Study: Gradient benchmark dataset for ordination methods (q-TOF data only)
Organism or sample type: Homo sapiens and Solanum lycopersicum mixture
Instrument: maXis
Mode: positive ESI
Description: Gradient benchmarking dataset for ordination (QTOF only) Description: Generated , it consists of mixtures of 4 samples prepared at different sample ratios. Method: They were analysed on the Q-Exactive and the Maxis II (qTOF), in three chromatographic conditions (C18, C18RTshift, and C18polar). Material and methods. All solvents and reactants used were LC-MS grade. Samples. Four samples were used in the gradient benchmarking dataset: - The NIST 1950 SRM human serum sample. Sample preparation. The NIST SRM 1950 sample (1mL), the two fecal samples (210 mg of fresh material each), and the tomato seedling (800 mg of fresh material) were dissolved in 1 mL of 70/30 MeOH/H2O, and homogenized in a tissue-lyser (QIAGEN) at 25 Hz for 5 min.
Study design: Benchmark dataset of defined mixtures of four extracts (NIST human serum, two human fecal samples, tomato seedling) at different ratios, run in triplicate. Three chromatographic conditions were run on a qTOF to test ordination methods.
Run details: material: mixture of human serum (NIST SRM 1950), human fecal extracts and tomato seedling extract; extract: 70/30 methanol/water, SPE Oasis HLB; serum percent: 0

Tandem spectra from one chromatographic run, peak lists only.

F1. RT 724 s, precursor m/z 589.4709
Product m/z	height
335.258	100
311.256	85
261.221	56
587.456	47
586.452	47
107.084	42
135.114	40
589.474	40
571.471	39
121.100	37

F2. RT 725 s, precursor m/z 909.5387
Product m/z	height
909.552	100
653.314	12
769.486	7
654.320	5
659.359	4
747.509	3
770.498	3
660.362	3
491.262	2
308.230	1

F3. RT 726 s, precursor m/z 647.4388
Product m/z	height
335.182	100
391.210	44
392.209	16
313.279	10
519.407	9
95.083	8
336.182	7
520.402	7
314.281	6
159.119	6

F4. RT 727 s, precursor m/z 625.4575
Product m/z	height
622.029	100
623.032	44
540.008	15
477.989	7
558.018	6
541.011	5
475.991	4
393.970	4
455.984	4
331.952	2

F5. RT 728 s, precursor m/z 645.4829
Product m/z	height
645.491	100
335.176	18
643.446	12
391.208	8
161.131	8
519.416	7
123.038	6
121.097	5
325.140	5
643.312	5

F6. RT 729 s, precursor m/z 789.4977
Product m/z	height
184.073	100
497.303	24
533.268	15
185.078	11
315.194	7
185.049	6
534.260	6
86.096	5
284.821	5
184.033	4

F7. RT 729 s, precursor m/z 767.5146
Product m/z	height
491.259	100
275.202	91
313.271	72
587.463	66
219.174	58
519.291	41
349.237	38
161.130	28
184.071	24
335.254	23

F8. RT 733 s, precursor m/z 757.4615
Product m/z	height
184.074	100
277.179	30
613.448	13
531.404	11
614.449	10
249.188	7
137.057	7
278.185	7
185.083	6
331.262	5

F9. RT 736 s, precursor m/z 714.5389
Product m/z	height
262.252	100
263.256	18
516.477	13
250.252	10
280.262	10
534.488	7
272.259	6
233.225	5
517.481	4
518.491	4

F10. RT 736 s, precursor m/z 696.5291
Product m/z	height
262.251	100
263.255	20
250.254	10
280.262	9
597.483	8
516.470	7
245.225	7
518.479	5
264.257	4
233.227	4

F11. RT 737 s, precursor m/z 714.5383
Product m/z	height
262.252	100
263.256	18
516.477	15
280.262	13
250.252	11
534.487	9
517.482	5
272.258	5
518.490	4
535.492	4

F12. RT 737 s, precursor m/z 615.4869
Product m/z	height
337.274	100
135.117	96
149.133	86
261.219	84
597.486	73
121.099	59
335.260	59
109.098	57
133.099	54
163.148	53

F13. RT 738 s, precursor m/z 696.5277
Product m/z	height
262.252	100
263.255	21
250.252	10
516.474	9
280.264	6
518.494	5
517.476	4
272.258	3
245.228	3
233.229	2

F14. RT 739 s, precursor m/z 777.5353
Product m/z	height
337.275	100
335.257	69
261.221	35
615.503	27
653.473	21
338.276	19
336.263	18
161.132	17
263.236	14
149.133	12

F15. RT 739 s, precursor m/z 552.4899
Product m/z	height
262.252	100
250.253	18
145.100	16
263.252	12
119.083	11
121.098	9
123.042	8
144.092	8
280.260	8
133.105	7

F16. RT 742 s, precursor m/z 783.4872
Product m/z	height
184.072	100
505.276	24
519.296	20
185.074	8
336.266	7
654.484	6
95.084	5
520.299	5
506.287	5
109.096	4

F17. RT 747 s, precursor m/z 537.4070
Product m/z	height
262.252	100
313.270	35
263.253	26
282.277	21
207.132	18
119.086	17
250.249	17
129.070	16
171.114	14
93.071	14

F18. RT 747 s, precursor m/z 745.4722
Product m/z	height
491.261	100
495.294	55
184.076	44
550.524	41
148.995	39
262.251	28
492.267	28
551.520	20
307.224	20
263.253	17

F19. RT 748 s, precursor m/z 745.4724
Product m/z	height
491.261	100
495.289	44
492.262	19
496.295	12
550.517	12
262.247	10
184.072	10
311.258	8
551.520	8
135.118	6

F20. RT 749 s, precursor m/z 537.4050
Product m/z	height
313.273	100
147.115	36
281.175	34
262.259	29
282.283	24
519.407	23
207.137	21
119.083	17
161.133	17
171.120	16

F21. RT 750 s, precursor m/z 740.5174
Product m/z	height
737.538	100
738.540	46
627.459	33
307.225	17
311.254	15
628.457	14
736.544	11
629.469	10
215.174	8
293.212	7

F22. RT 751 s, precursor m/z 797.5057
Product m/z	height
795.501	100
184.073	58
519.286	24
517.277	19
736.533	18
243.087	16
737.523	14
147.111	12
262.246	12
463.274	11

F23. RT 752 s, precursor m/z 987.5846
Product m/z	height
681.353	100
682.353	47
709.383	38
825.538	25
295.107	24

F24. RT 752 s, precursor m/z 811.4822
Product m/z	height
184.072	100
533.271	9
186.078	5
146.984	5
808.531	4
185.077	4
123.039	4
745.487	4
534.274	4
547.467	3

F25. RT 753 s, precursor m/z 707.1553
Product m/z	height
551.325	100
184.075	97
593.456	68
134.981	66
361.024	57
595.468	54
223.068	52
495.263	52
356.076	51
299.063	47

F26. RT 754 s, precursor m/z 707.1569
Product m/z	height
357.068	100
356.071	62
355.068	53
361.027	46
299.065	42
360.026	40
301.061	34
285.010	34
223.066	31
359.026	30

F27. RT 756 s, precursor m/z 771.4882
Product m/z	height
493.276	100
519.290	64
494.281	29
184.074	19
313.271	16
277.177	16
277.216	12
520.299	12
769.481	11
335.261	10

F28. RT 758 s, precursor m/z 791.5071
Product m/z	height
184.072	100
667.457	9
195.098	7
498.312	6
305.173	6
137.063	6
788.520	6
261.192	6
185.079	5
298.095	5

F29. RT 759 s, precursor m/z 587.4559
Product m/z	height
309.241	100
135.116	77
261.221	75
335.258	72
569.456	72
109.098	52
147.116	51
149.131	48
495.420	46
161.133	43

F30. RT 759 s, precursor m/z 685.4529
Product m/z	height
685.453	100
349.198	47
571.468	24
405.224	19
572.478	9
350.207	8
299.060	8
295.155	7
285.013	6
311.260	6
